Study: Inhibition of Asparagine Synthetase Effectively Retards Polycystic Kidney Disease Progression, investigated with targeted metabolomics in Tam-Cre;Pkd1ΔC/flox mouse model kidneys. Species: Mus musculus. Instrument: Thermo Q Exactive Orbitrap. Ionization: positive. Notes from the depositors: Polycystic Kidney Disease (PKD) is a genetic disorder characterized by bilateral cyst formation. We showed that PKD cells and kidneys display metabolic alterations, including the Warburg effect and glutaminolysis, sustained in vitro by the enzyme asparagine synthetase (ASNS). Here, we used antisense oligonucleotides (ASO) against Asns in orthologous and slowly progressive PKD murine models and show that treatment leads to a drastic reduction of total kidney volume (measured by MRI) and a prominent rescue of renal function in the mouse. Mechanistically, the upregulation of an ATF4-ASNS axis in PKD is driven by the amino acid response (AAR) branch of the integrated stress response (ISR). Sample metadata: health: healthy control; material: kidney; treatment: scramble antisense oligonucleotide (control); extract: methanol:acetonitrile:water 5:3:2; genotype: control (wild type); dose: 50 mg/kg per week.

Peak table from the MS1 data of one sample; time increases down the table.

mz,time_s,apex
343.161,41,9.0e5
301.151,41,8.8e5
260.149,41,8.2e5
114.091,41,7.3e5
174.149,41,6.8e5
186.076,41,6.6e5
222.097,41,6.4e5
169.061,41,6.4e5
112.112,41,6.1e5
152.071,41,6.0e5
136.062,41,6.0e5
246.145,41,6.0e5
205.082,41,5.9e5
245.149,41,5.8e5
260.160,41,5.7e5
148.097,41,5.7e5
277.096,41,5.4e5
173.092,41,5.4e5
349.067,41,5.0e5
170.081,41,5.0e5
168.065,41,4.9e5
230.990,41,4.8e5
350.102,41,4.8e5
313.139,41,4.6e5
269.124,41,4.6e5
186.106,41,4.3e5
286.140,41,4.2e5
291.112,41,4.2e5
370.171,41,4.1e5
275.160,41,4.1e5
283.140,41,4.0e5
219.097,41,3.7e5
361.172,41,3.5e5
332.134,41,3.5e5
128.107,41,3.3e5
292.114,41,3.1e5
389.239,41,3.0e5
112.076,41,2.8e5
414.224,41,2.8e5
257.117,41,2.6e5
